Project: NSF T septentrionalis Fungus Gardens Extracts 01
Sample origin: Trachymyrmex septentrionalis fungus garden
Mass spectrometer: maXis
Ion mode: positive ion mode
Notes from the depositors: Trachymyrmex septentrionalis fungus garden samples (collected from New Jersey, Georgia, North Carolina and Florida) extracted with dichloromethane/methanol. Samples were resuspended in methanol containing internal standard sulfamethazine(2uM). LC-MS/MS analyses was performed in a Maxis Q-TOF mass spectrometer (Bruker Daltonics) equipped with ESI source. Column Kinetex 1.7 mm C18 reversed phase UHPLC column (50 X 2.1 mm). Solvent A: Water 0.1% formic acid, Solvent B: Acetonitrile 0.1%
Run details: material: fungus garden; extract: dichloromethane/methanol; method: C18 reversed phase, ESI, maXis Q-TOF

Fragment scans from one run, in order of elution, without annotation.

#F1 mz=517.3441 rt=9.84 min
(363.1749, 100)
(307.1094, 66)
(251.0488, 26)
(364.1704, 26)
(308.1080, 15)
(419.2344, 7)
(407.2364, 5)
(365.1904, 5)
(363.2403, 4)
(181.0463, 4)
(307.1670, 3)
(250.1556, 3)
(470.3183, 3)
(514.5724, 3)
(290.8234, 3)
(514.4393, 3)
(265.0195, 3)
(269.0679, 3)

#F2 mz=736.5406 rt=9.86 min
(719.5142, 100)
(593.3794, 53)
(720.5258, 42)
(579.3603, 31)
(594.3720, 26)
(551.5045, 22)
(453.2265, 18)
(580.3641, 16)
(734.5064, 15)
(198.9795, 12)
(467.2369, 11)
(721.5076, 11)
(327.0817, 10)
(722.5195, 10)
(718.2532, 9)
(376.2514, 9)
(733.3736, 9)
(535.3193, 9)

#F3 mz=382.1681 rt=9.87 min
(298.3107, 100)
(199.9665, 64)
(299.3135, 22)
(380.3945, 13)
(200.9696, 10)
(300.3141, 6)
(201.9643, 5)
(284.2981, 5)
(214.2172, 4)
(341.0613, 4)
(355.1128, 3)
(299.3520, 3)
(278.1053, 3)
(285.2861, 2)
(166.9948, 2)
(282.2790, 2)

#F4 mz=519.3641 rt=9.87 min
(519.3648, 100)
(307.1088, 58)
(407.2341, 47)
(251.0466, 37)
(308.1097, 35)
(363.1696, 29)
(517.3068, 20)
(408.2374, 19)
(517.4975, 16)
(364.1684, 15)
(297.2483, 15)
(235.1376, 13)
(197.1518, 11)
(309.2820, 11)
(517.4388, 11)
(353.2039, 10)
(517.2694, 9)
(451.4301, 8)

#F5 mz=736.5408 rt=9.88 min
(719.5135, 100)
(593.3762, 41)
(720.5120, 38)
(579.3701, 25)
(721.5175, 21)
(594.3748, 20)
(467.2391, 17)
(591.5224, 15)
(599.5120, 13)
(453.2307, 13)
(239.0505, 13)
(733.5211, 12)
(474.3814, 9)
(580.3559, 9)
(410.1153, 9)
(262.1317, 8)
(355.0630, 8)
(551.5024, 8)

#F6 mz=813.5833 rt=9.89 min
(795.5776, 100)
(623.4173, 93)
(233.1775, 81)
(478.1424, 75)
(563.4997, 75)
(563.3874, 71)
(195.0603, 71)
(285.0049, 69)
(811.5875, 68)
(679.4421, 67)
(360.1445, 67)
(748.4946, 67)
(185.1286, 65)
(447.3103, 65)
(291.2214, 62)
(443.3249, 61)
(427.2728, 61)
(383.1721, 59)

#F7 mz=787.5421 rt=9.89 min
(184.0738, 100)
(787.5502, 63)
(727.5353, 13)
(311.1132, 11)
(626.4275, 10)
(705.5377, 9)
(242.1046, 8)
(381.1975, 8)
(564.5236, 8)
(372.1730, 7)
(669.1241, 7)
(303.1022, 7)
(588.4220, 7)
(733.5381, 7)
(471.2710, 7)
(249.0989, 7)
(309.1179, 7)
(364.2686, 7)

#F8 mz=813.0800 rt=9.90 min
(380.1737, 100)
(810.6007, 62)
(680.4612, 56)
(362.1639, 52)
(600.4373, 52)
(361.1512, 50)
(809.5215, 39)
(447.2919, 38)
(332.2948, 37)
(217.1005, 36)
(175.1369, 36)
(363.1616, 35)
(563.3806, 35)
(221.1165, 33)
(738.4871, 32)
(735.3170, 31)
(649.3064, 31)
(457.3461, 30)

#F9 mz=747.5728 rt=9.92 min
(747.5758, 100)
(195.0053, 50)
(551.5036, 35)
(635.4464, 29)
(745.5598, 24)
(492.2446, 21)
(589.5251, 18)
(634.4544, 18)
(744.5187, 13)
(313.2167, 12)
(745.5099, 12)
(427.2668, 12)
(604.5516, 12)
(245.2228, 11)
(720.5402, 11)
(199.0608, 11)
(301.2553, 11)
(603.5411, 11)

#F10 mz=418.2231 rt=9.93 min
(418.2230, 100)
(167.9975, 17)
(179.0703, 6)
(169.9916, 5)
(388.2140, 5)
(347.2542, 4)
(203.1089, 3)
(400.2148, 3)
(376.1735, 3)
(193.0837, 3)
(197.9090, 3)
(329.2946, 2)
(271.8029, 2)
(191.0825, 2)
(284.1490, 2)
(222.0011, 2)
(231.1413, 2)
(168.9843, 2)

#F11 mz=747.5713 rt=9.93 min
(747.5692, 100)
(195.0060, 46)
(301.2127, 21)
(745.5569, 20)
(221.0799, 15)
(605.5556, 13)
(551.4999, 13)
(288.1888, 13)
(340.2929, 13)
(435.2967, 12)
(589.5020, 12)
(243.0772, 11)
(618.3596, 11)
(744.5112, 11)
(283.1351, 11)
(745.7076, 11)
(222.0406, 10)
(552.5013, 10)

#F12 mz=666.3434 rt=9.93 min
(351.2719, 100)
(666.3470, 45)
(219.1743, 30)
(664.4916, 21)
(495.2644, 21)
(551.3082, 19)
(621.3207, 17)
(307.1715, 17)
(301.1535, 15)
(282.2914, 15)
(337.2141, 15)
(247.2058, 14)
(663.4865, 13)
(357.1164, 13)
(392.2341, 12)
(403.3256, 12)
(240.1968, 12)
(261.0635, 12)

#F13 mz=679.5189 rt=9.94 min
(391.2550, 100)
(465.3275, 47)
(537.4880, 43)
(392.2606, 36)
(551.3365, 25)
(483.3284, 24)
(538.4884, 23)
(552.3492, 22)
(237.1604, 20)
(279.1301, 19)
(521.4261, 19)
(386.0844, 17)
(239.2378, 17)
(205.1532, 17)
(309.1459, 15)
(437.3454, 15)
(620.3587, 15)
(248.8612, 14)

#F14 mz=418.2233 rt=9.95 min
(418.2215, 100)
(167.9932, 23)
(168.9981, 12)
(283.2602, 7)
(207.2080, 7)
(400.2144, 6)
(362.1838, 6)
(345.2192, 5)
(338.0599, 5)
(184.1693, 5)
(303.2143, 5)
(175.0569, 5)
(287.2744, 4)
(389.2375, 4)
(402.3575, 4)
(217.1936, 4)
(226.0634, 4)
(362.2726, 4)

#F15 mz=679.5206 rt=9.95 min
(391.2560, 100)
(392.2623, 41)
(537.4910, 37)
(595.4642, 28)
(437.3350, 27)
(353.2037, 25)
(677.4422, 24)
(465.3357, 19)
(279.1306, 19)
(551.3226, 19)
(596.4680, 18)
(521.4023, 17)
(409.2835, 16)
(280.1388, 15)
(495.2616, 15)
(371.2131, 14)
(438.3385, 12)
(335.2575, 12)

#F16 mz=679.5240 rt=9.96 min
(391.2552, 100)
(392.2567, 39)
(279.1314, 28)
(521.4036, 24)
(409.2560, 22)
(551.3301, 21)
(679.5153, 18)
(483.3474, 16)
(537.4819, 14)
(354.2073, 14)
(239.2355, 12)
(466.3605, 10)
(297.1595, 9)
(262.1498, 9)
(392.2945, 9)
(676.4509, 9)
(595.4610, 9)
(567.4044, 8)

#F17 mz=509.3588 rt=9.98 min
(509.3640, 100)
(224.2336, 63)
(397.2392, 29)
(170.0997, 23)
(408.7956, 17)
(203.0472, 17)
(271.0794, 15)
(306.9703, 15)
(365.3165, 15)
(198.0345, 14)
(342.3579, 13)
(507.3352, 13)
(382.3254, 12)
(286.1075, 11)
(246.1360, 11)
(255.7202, 11)
(447.3726, 10)
(381.3439, 10)

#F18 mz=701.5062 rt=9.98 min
(563.5038, 100)
(564.5043, 26)
(701.5095, 13)
(239.2367, 7)
(313.2751, 6)
(294.2821, 6)
(325.2737, 5)
(251.2370, 4)
(565.5057, 2)
(699.4424, 2)

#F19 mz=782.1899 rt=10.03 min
(782.1838, 100)
(357.0671, 64)
(355.0667, 51)
(356.0720, 51)
(301.0606, 42)
(361.0267, 36)
(299.0616, 30)
(359.0262, 23)
(285.0100, 22)
(300.0609, 21)
(362.0314, 20)
(417.0372, 20)
(360.0307, 19)
(720.5244, 16)
(341.0150, 16)
(373.0960, 15)
(343.0210, 13)
(287.0095, 13)

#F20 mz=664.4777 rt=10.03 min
(664.4687, 100)
(495.2710, 55)
(552.3492, 40)
(662.5059, 39)
(496.2784, 35)
(551.3358, 35)
(661.4581, 34)
(604.4604, 34)
(290.2065, 32)
(440.2404, 25)
(662.4619, 23)
(260.1231, 21)
(234.1412, 20)
(380.2095, 20)
(243.2137, 19)
(462.2611, 19)
(330.2634, 19)
(333.2202, 18)

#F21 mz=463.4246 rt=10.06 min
(338.3414, 100)
(256.2653, 70)
(257.2695, 22)
(339.3462, 10)
(461.4738, 6)
(461.2892, 6)
(225.0383, 5)
(225.2294, 5)
(299.0643, 5)
(341.1340, 5)
(350.2445, 5)
(236.2350, 5)
(211.0897, 5)
(365.3122, 5)
(359.0249, 5)
(444.2706, 4)
(361.0226, 3)
(266.0444, 3)

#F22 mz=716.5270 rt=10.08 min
(195.0011, 100)
(577.5182, 76)
(524.4775, 75)
(523.4691, 69)
(453.2203, 41)
(221.0821, 35)
(593.3704, 34)
(575.5089, 30)
(341.1544, 28)
(285.0931, 27)
(267.0869, 27)
(525.4927, 26)
(195.0971, 23)
(579.3574, 23)
(327.0764, 23)
(265.2504, 21)
(475.2303, 20)
(714.5079, 19)

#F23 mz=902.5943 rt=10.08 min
(902.5977, 100)
(601.5157, 26)
(575.5084, 17)
(599.5129, 16)
(900.5661, 16)
(567.3513, 13)
(843.5797, 12)
(305.9680, 12)
(352.2552, 11)
(604.5227, 10)
(359.0358, 10)
(499.2881, 9)
(562.4009, 9)
(429.2827, 9)
(717.5358, 9)
(266.0087, 9)
(624.2670, 9)
(535.4130, 9)

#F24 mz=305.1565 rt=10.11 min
(305.1558, 100)
(233.9057, 12)
(179.9923, 11)
(238.8698, 10)
(241.0402, 10)
(246.1486, 9)
(170.9997, 7)
(290.1858, 6)
(290.1071, 5)

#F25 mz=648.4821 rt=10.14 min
(286.1435, 100)
(193.1208, 87)
(177.0904, 58)
(378.2282, 57)
(190.1222, 52)
(178.0917, 35)
(337.2303, 30)
(304.1591, 24)
(265.1770, 22)
(194.1237, 18)
(291.1923, 18)
(309.2047, 18)
(589.4922, 15)
(406.2289, 15)
(363.2449, 14)
(328.9808, 14)
(434.2674, 14)
(645.6143, 14)

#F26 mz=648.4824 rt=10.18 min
(378.2296, 100)
(286.1420, 69)
(304.1536, 69)
(406.2285, 44)
(287.1455, 41)
(190.1230, 34)
(245.1138, 32)
(360.2189, 25)
(322.1631, 24)
(434.2851, 22)
(350.1594, 18)
(646.2575, 18)
(251.1075, 17)
(369.3974, 17)
(188.1075, 16)
(380.2376, 15)
(491.3813, 15)
(646.5640, 15)

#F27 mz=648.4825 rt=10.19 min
(286.1424, 100)
(245.1184, 78)
(378.2240, 75)
(322.1626, 55)
(304.1565, 55)
(406.2278, 50)
(199.1141, 33)
(217.1551, 29)
(190.1482, 27)
(190.1227, 26)
(424.2361, 26)
(234.0772, 25)
(646.2425, 25)
(268.1269, 24)
(246.1260, 23)
(379.2217, 23)
(462.2891, 22)
(434.2888, 22)

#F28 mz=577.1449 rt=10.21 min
(410.1601, 100)
(339.3352, 90)
(243.1748, 53)
(411.1589, 50)
(187.1133, 46)
(340.3420, 26)
(412.1606, 24)
(188.1189, 24)
(215.1779, 21)
(355.1009, 20)
(323.3150, 18)
(354.1003, 18)
(367.3661, 17)
(229.1556, 16)
(261.1337, 14)
(382.1596, 14)
(322.3091, 12)
(311.3027, 10)

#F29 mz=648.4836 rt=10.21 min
(286.1456, 100)
(378.2224, 65)
(322.1653, 57)
(304.1572, 56)
(287.1434, 48)
(190.1210, 30)
(435.2906, 29)
(490.3430, 27)
(462.2845, 25)
(245.1183, 24)
(646.2429, 23)
(350.1571, 22)
(321.2267, 18)
(379.2395, 18)
(550.3341, 18)
(253.1385, 16)
(453.3685, 15)
(535.4656, 15)

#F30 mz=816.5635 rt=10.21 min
(816.5547, 100)
(814.5480, 79)
(757.5400, 28)
(283.1106, 27)
(293.1736, 21)
(323.1057, 21)
(563.5051, 20)
(551.2996, 18)
(366.1971, 17)
(319.1532, 17)
(575.5240, 17)
(318.1631, 16)
(391.2738, 16)
(322.2119, 16)
(220.1470, 15)
(399.1978, 15)
(537.2560, 15)
(814.6336, 15)

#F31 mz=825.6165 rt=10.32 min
(334.1646, 100)
(352.1754, 85)
(353.1803, 26)
(335.1633, 21)
(288.1563, 12)
(317.1566, 11)
(332.1502, 11)
(316.1594, 10)
(350.1578, 9)
(466.1418, 9)
(247.0930, 9)
(551.5206, 8)
(306.1664, 8)
(215.1850, 7)
(214.1635, 7)
(822.5272, 6)
(254.2636, 6)
(770.5447, 6)

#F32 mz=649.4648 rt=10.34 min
(649.4643, 100)
(647.4476, 27)
(213.0762, 17)
(589.4523, 13)
(535.3170, 9)
(537.3420, 9)
(425.2146, 5)
(590.4433, 5)
(538.3476, 4)
(423.1975, 4)
(478.3150, 3)
(535.3594, 3)
(195.0659, 3)
(591.4652, 3)
(477.3166, 3)
(286.1498, 3)
(229.0745, 2)
(536.3354, 2)

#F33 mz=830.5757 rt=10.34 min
(830.5741, 100)
(770.5560, 10)
(334.1658, 9)
(335.1633, 7)
(771.5627, 6)
(828.5563, 5)
(755.5032, 5)
(718.4465, 5)
(756.5055, 4)
(717.4478, 3)
(352.1777, 3)
(353.1830, 3)
(289.1547, 3)
(277.1101, 3)
(757.4966, 3)
(299.0631, 3)
(828.0182, 3)
(357.1532, 3)

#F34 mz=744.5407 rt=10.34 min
(744.5368, 100)
(742.5152, 34)
(253.1074, 19)
(309.1521, 14)
(308.1482, 13)
(633.4132, 13)
(603.5233, 13)
(684.5143, 12)
(251.0920, 10)
(604.5308, 10)
(741.4922, 9)
(205.0848, 8)
(197.0794, 7)
(269.1056, 7)
(552.5114, 7)
(688.5233, 6)
(573.3982, 6)
(247.1500, 6)

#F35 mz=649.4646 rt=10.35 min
(649.4645, 100)
(647.4450, 29)
(589.4425, 23)
(537.3392, 18)
(213.0758, 13)
(535.3237, 8)
(590.4478, 6)
(195.0665, 6)
(477.3116, 5)
(536.3339, 5)
(305.1744, 4)
(538.3358, 4)
(365.1940, 4)
(591.4467, 3)
(475.3013, 3)
(647.3842, 3)
(306.1712, 3)
(214.0755, 3)

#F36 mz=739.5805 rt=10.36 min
(308.1492, 100)
(551.5051, 22)
(306.1363, 19)
(290.1399, 17)
(577.5117, 15)
(280.1541, 14)
(720.5154, 13)
(244.1315, 12)
(739.5748, 10)
(288.1191, 10)
(600.5004, 9)
(719.5069, 8)
(599.5272, 8)
(269.1025, 7)
(352.6949, 7)
(234.1453, 7)
(433.2909, 6)
(552.5034, 6)

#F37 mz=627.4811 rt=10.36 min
(213.0759, 100)
(193.0555, 22)
(211.0581, 18)
(625.4409, 18)
(625.5490, 16)
(193.1197, 15)
(223.0573, 14)
(341.3065, 14)
(300.0640, 14)
(264.2635, 14)
(344.0175, 13)
(512.3354, 13)
(341.2118, 13)
(327.0838, 13)
(411.3707, 13)
(195.0578, 12)
(239.0485, 12)
(303.0273, 12)

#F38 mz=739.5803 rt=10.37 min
(308.1498, 100)
(306.1307, 20)
(719.5148, 15)
(290.1401, 13)
(288.1260, 11)
(309.1499, 10)
(551.5038, 9)
(262.1490, 9)
(251.0913, 8)
(272.1293, 7)
(552.5037, 7)
(720.5300, 7)
(600.5077, 6)
(577.5539, 5)
(310.1613, 5)
(721.5178, 4)
(439.2082, 4)
(260.1273, 4)

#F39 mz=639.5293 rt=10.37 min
(211.0598, 100)
(341.2832, 37)
(193.0506, 33)
(637.5124, 27)
(409.1980, 18)
(225.0694, 17)
(332.2132, 17)
(323.2673, 17)
(222.1134, 17)
(195.1042, 16)
(232.0934, 16)
(229.0677, 15)
(183.0679, 15)
(270.0667, 14)
(361.2911, 14)
(574.4584, 14)
(228.9987, 14)
(184.0604, 13)

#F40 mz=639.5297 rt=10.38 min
(211.0599, 100)
(251.1061, 23)
(324.2623, 15)
(224.2529, 14)
(193.0503, 14)
(426.3162, 12)
(579.3648, 12)
(323.3036, 11)
(197.0784, 11)
(250.1188, 11)
(301.0920, 10)
(560.3694, 10)
(363.1683, 9)
(473.2026, 9)
(222.1128, 9)
(193.1944, 8)
(179.0661, 8)
(352.2402, 8)

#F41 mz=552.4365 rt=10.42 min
(552.4348, 100)
(550.6292, 11)
(545.9549, 4)
(296.2508, 3)
(298.2544, 3)
(225.0365, 2)
(237.1477, 2)
(249.1090, 2)
(314.2058, 2)
(268.2592, 2)
(550.4950, 2)
(453.9469, 2)
(304.0188, 1)
(337.1354, 1)
(422.2768, 1)
(549.5132, 1)
(238.2488, 1)

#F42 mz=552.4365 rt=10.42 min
(552.4333, 100)
(550.6292, 16)
(252.1279, 4)
(208.1116, 3)
(537.5195, 3)
(191.0016, 3)
(310.2666, 3)
(550.5425, 3)
(421.0956, 3)
(225.0454, 2)
(262.1385, 2)
(311.3158, 2)
(476.9091, 2)
(223.1694, 2)
(504.8100, 2)
(298.2693, 2)
(355.0768, 2)
(505.2940, 2)

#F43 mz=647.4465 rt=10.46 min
(647.4443, 100)
(587.4275, 57)
(213.0747, 41)
(325.2015, 34)
(262.1072, 27)
(220.0967, 27)
(588.4385, 24)
(537.3401, 23)
(535.3247, 23)
(280.1349, 20)
(475.3017, 19)
(612.3924, 17)
(360.2120, 17)
(313.2304, 16)
(503.3386, 16)
(608.9603, 16)
(232.0828, 16)
(339.4184, 16)

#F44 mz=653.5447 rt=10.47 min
(264.1231, 100)
(262.1081, 73)
(282.1356, 40)
(192.1388, 28)
(236.1317, 22)
(544.3571, 16)
(190.1262, 15)
(280.1180, 15)
(432.2321, 13)
(263.1087, 12)
(225.0778, 12)
(220.0986, 10)
(265.1255, 9)
(216.1015, 8)
(221.1014, 7)
(266.1326, 6)
(237.1401, 6)
(545.3740, 6)

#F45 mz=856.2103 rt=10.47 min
(357.0664, 100)
(355.0699, 74)
(856.2090, 66)
(356.0679, 61)
(373.0951, 40)
(358.0688, 35)
(359.0323, 35)
(299.0623, 33)
(300.0649, 29)
(301.0603, 24)
(432.0850, 23)
(361.0257, 21)
(375.0846, 20)
(360.0295, 19)
(372.1050, 17)
(223.0648, 16)
(302.0609, 15)
(430.0902, 15)

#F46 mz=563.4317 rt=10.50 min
(563.4309, 100)
(310.3055, 58)
(282.2797, 45)
(451.3044, 34)
(561.4147, 25)
(309.3237, 20)
(281.2977, 17)
(452.3078, 17)
(561.2998, 16)
(561.3353, 16)
(362.3198, 15)
(296.3381, 14)
(281.1123, 14)
(314.3346, 14)
(309.1524, 14)
(294.0165, 13)
(299.3045, 13)
(264.2690, 12)

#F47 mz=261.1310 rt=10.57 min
(261.1298, 100)
(184.1000, 11)
(192.8760, 9)
(200.0668, 7)
(167.0715, 7)

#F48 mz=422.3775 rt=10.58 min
(422.3805, 100)
(336.2675, 28)
(250.1858, 9)
(379.1714, 9)
(337.2702, 8)
(353.2955, 8)
(373.3845, 6)
(378.1181, 6)
(351.2911, 6)
(404.0209, 5)
(376.8923, 5)
(420.1801, 5)

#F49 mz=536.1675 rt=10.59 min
(299.0625, 100)
(300.0610, 39)
(224.2436, 30)
(344.9747, 24)
(281.0512, 23)
(301.0637, 18)
(359.0287, 17)
(415.0442, 17)
(238.2513, 16)
(533.4897, 13)
(299.3018, 12)
(239.0937, 11)
(225.0480, 11)
(345.9682, 10)
(282.2872, 10)
(285.0087, 10)
(223.0668, 9)
(328.9649, 8)

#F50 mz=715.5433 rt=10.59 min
(523.4666, 100)
(577.5113, 84)
(524.4758, 80)
(195.0024, 69)
(578.5193, 38)
(713.4793, 33)
(211.0760, 22)
(546.4511, 19)
(713.6339, 16)
(239.2335, 15)
(525.4789, 15)
(573.4838, 15)
(535.2863, 15)
(551.5010, 15)
(452.3806, 14)
(239.1071, 14)
(671.4583, 13)
(398.2271, 13)

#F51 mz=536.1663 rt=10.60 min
(299.0598, 100)
(300.0646, 35)
(415.0330, 24)
(344.9773, 23)
(281.0527, 23)
(282.2752, 16)
(359.0302, 14)
(225.0446, 11)
(223.0612, 10)
(282.0540, 9)
(326.9614, 8)
(209.0135, 8)
(270.2499, 8)
(238.2576, 7)
(325.9880, 7)
(340.9750, 7)
(301.0538, 6)
(360.0256, 6)

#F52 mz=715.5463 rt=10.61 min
(577.5196, 100)
(523.4785, 97)
(195.0022, 66)
(713.4710, 54)
(524.4697, 47)
(715.5521, 42)
(171.1278, 26)
(225.0868, 24)
(603.5403, 24)
(226.0974, 22)
(261.1357, 21)
(525.4880, 20)
(483.3192, 19)
(265.2549, 19)
(575.4941, 18)
(336.3297, 18)
(563.4764, 17)
(459.3759, 17)

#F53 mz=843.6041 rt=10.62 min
(843.6116, 100)
(671.5204, 35)
(672.5266, 18)
(762.6017, 18)
(295.1660, 17)
(686.5245, 17)
(761.6063, 16)
(745.5015, 16)
(366.1842, 15)
(785.5812, 14)
(193.1197, 14)
(841.5836, 14)
(383.1755, 13)
(277.1511, 13)
(414.1812, 13)
(731.5095, 13)
(840.1187, 13)
(621.4392, 13)

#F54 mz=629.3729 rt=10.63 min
(629.3681, 100)
(627.5101, 63)
(462.2512, 23)
(345.2576, 20)
(187.1125, 16)
(266.9960, 14)
(223.0597, 12)
(197.0812, 11)
(627.4446, 11)
(315.2089, 10)
(346.2526, 10)
(429.0926, 10)
(357.0682, 10)
(281.0587, 8)
(311.2268, 8)
(364.2824, 8)
(357.2385, 8)
(382.1710, 8)

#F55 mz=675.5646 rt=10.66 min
(177.0882, 100)
(377.3221, 68)
(337.2361, 58)
(265.1762, 58)
(672.5342, 50)
(673.5406, 38)
(193.1170, 35)
(373.2882, 28)
(378.3220, 27)
(497.3733, 26)
(266.1736, 23)
(672.7114, 21)
(178.0870, 18)
(425.3304, 17)
(359.3038, 17)
(395.3249, 15)
(338.2313, 14)
(374.2858, 14)

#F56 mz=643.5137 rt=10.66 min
(193.1217, 100)
(177.0866, 97)
(337.2329, 87)
(497.3774, 83)
(338.2387, 35)
(498.3750, 33)
(342.2923, 25)
(355.2499, 23)
(641.6734, 22)
(177.1149, 20)
(641.5693, 19)
(226.1379, 17)
(640.4109, 16)
(194.1246, 16)
(324.2461, 16)
(575.2731, 15)
(265.1709, 15)
(280.9572, 15)

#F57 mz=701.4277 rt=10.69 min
(701.4270, 100)
(563.5137, 37)
(670.4916, 26)
(697.5674, 19)
(698.5543, 19)
(568.3275, 18)
(223.0648, 16)
(699.5680, 15)
(356.0713, 13)
(644.3783, 13)
(698.4446, 12)
(321.2394, 11)
(197.0875, 11)
(201.0922, 10)
(355.0694, 10)
(627.4084, 10)
(285.0203, 9)
(454.3024, 9)

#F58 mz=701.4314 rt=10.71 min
(563.5013, 100)
(701.4380, 66)
(670.5018, 29)
(564.5103, 28)
(299.0574, 21)
(356.0713, 19)
(225.0458, 19)
(355.0711, 17)
(357.0650, 16)
(275.2412, 16)
(698.5714, 15)
(579.3375, 14)
(697.5392, 14)
(360.1463, 14)
(512.2618, 14)
(429.0886, 13)
(545.3750, 12)
(285.0122, 12)

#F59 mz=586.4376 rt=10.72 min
(474.3149, 100)
(475.3134, 32)
(530.3768, 26)
(418.2519, 24)
(362.1843, 8)
(476.3209, 7)
(531.3740, 5)
(322.3126, 4)
(586.4355, 4)
(324.2089, 3)
(363.1951, 3)
(306.1324, 3)
(189.1675, 2)
(419.2619, 2)
(495.8171, 2)
(308.2440, 2)
(310.3073, 2)
(412.3679, 2)

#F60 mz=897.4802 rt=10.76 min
(563.2274, 100)
(619.2880, 48)
(675.3530, 47)
(415.1726, 43)
(564.2318, 43)
(620.2902, 35)
(676.3515, 32)
(732.4241, 17)
(731.4175, 14)
(621.2980, 12)
(617.7568, 6)
(711.2631, 6)
(205.1327, 6)
(565.2361, 6)
(416.1595, 6)
(171.0835, 5)
(711.2939, 5)
(678.4246, 5)

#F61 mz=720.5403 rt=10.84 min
(720.5365, 100)
(608.4149, 76)
(609.4191, 40)
(577.5191, 39)
(496.3102, 33)
(195.0099, 27)
(262.1459, 18)
(579.5349, 16)
(610.4178, 15)
(578.5500, 13)
(564.4208, 12)
(578.5174, 12)
(705.5151, 11)
(308.2943, 11)
(661.4529, 10)
(719.0231, 10)
(400.2916, 10)
(209.0934, 10)

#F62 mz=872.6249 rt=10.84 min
(872.6168, 100)
(870.6128, 15)
(812.6053, 15)
(812.6484, 13)
(265.2642, 12)
(323.1118, 12)
(441.3388, 12)
(435.2132, 11)
(827.6553, 11)
(396.2516, 10)
(362.1535, 9)
(594.2747, 9)
(363.1700, 9)
(761.5079, 8)
(337.1700, 8)
(353.9601, 8)
(593.2750, 7)
(391.2392, 7)

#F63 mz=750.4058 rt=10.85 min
(709.3831, 100)
(710.3829, 55)
(711.3792, 52)
(712.3780, 21)
(733.5365, 8)
(296.1808, 4)
(611.5081, 3)
(593.3832, 3)
(522.2466, 3)
(408.3047, 3)
(735.5508, 3)
(327.0788, 2)
(734.5396, 2)
(471.2759, 2)
(231.1952, 2)
(691.5036, 2)
(709.4659, 2)
(565.3431, 2)

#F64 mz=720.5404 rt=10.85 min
(720.5421, 100)
(608.4188, 57)
(577.5175, 47)
(194.9994, 42)
(548.3864, 26)
(609.4111, 24)
(578.5283, 22)
(497.2882, 20)
(496.2821, 17)
(496.3047, 17)
(523.4772, 16)
(390.2629, 14)
(436.2763, 13)
(579.5365, 13)
(324.1517, 10)
(567.4174, 10)
(705.5002, 9)
(270.1720, 9)

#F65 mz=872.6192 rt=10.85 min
(872.6221, 100)
(870.5958, 20)
(364.1653, 14)
(533.2632, 13)
(587.3580, 13)
(870.6622, 12)
(593.2598, 11)
(813.6255, 11)
(617.4044, 10)
(604.5415, 10)
(761.5228, 9)
(362.1532, 8)
(363.1495, 8)
(815.5906, 8)
(870.9941, 8)
(323.2937, 8)
(397.1911, 8)
(203.0931, 8)

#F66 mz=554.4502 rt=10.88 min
(554.4498, 100)
(299.0633, 5)
(293.2106, 4)
(184.0818, 4)
(358.2832, 4)
(329.0066, 4)
(388.3074, 3)
(293.1737, 3)
(551.6343, 3)
(369.1503, 3)
(229.0279, 3)
(355.0830, 3)
(415.2633, 2)
(537.2587, 2)
(452.9901, 2)
(499.5025, 2)
(515.4335, 2)

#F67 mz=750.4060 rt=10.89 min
(709.3791, 100)
(710.3820, 45)
(711.3779, 43)
(712.3794, 16)
(713.3860, 3)

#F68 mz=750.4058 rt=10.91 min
(709.3799, 100)
(711.3790, 54)
(710.3825, 51)
(712.3858, 14)
(713.3815, 3)
(693.3467, 2)

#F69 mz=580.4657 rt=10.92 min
(580.4650, 100)
(253.2645, 6)
(273.0199, 5)
(519.9625, 5)
(328.2782, 4)
(257.2601, 4)
(393.1944, 4)
(554.4514, 4)
(559.3651, 4)
(272.1449, 4)
(254.9972, 4)
(498.5076, 4)
(544.5048, 2)
(565.5592, 2)

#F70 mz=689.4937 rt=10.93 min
(689.4948, 100)
(578.3723, 16)
(577.3693, 13)
(669.3969, 13)
(388.3009, 13)
(327.0806, 12)
(318.0318, 10)
(633.7188, 10)
(465.2559, 10)
(213.0753, 9)
(453.2050, 9)
(678.7270, 9)
(672.0185, 8)
(239.2423, 8)
(260.0769, 8)
(387.2910, 8)
(397.3766, 8)
(420.1914, 8)

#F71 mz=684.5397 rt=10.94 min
(239.0546, 100)
(257.0665, 29)
(240.0609, 26)
(221.0489, 15)
(552.3400, 14)
(253.1926, 14)
(241.0383, 14)
(263.1262, 14)
(563.5084, 13)
(313.1371, 13)
(222.0498, 13)
(285.1293, 13)
(669.4128, 13)
(592.3682, 13)
(175.0567, 12)
(387.2873, 12)
(439.2127, 12)
(610.3897, 12)

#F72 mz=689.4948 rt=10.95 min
(689.4965, 100)
(577.3709, 30)
(241.0681, 10)
(297.1344, 9)
(580.3796, 9)
(453.2210, 8)
(578.3873, 8)
(670.4195, 8)
(686.4553, 8)
(687.4367, 7)
(242.0763, 7)
(240.0605, 7)
(169.0499, 7)
(552.5139, 7)
(563.4647, 6)
(565.3413, 6)
(408.4503, 6)
(465.2693, 6)

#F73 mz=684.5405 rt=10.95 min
(239.0542, 100)
(221.0422, 65)
(241.0725, 41)
(195.0641, 39)
(240.0561, 24)
(487.2365, 16)
(197.0742, 15)
(524.4481, 14)
(429.0974, 14)
(415.0941, 13)
(371.2718, 12)
(496.2720, 12)
(681.4291, 12)
(222.0439, 11)
(267.0694, 11)
(289.1008, 11)
(551.3301, 11)
(313.1222, 10)

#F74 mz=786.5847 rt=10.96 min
(786.5809, 100)
(784.5749, 21)
(184.0765, 13)
(725.3724, 11)
(740.4680, 10)
(246.1584, 10)
(530.9059, 9)
(432.1958, 9)
(207.0960, 8)
(555.4581, 8)
(619.3987, 8)
(279.0831, 8)
(291.1522, 8)
(327.1713, 7)
(309.2762, 7)
(348.1785, 7)
(674.4705, 7)
(195.0680, 7)
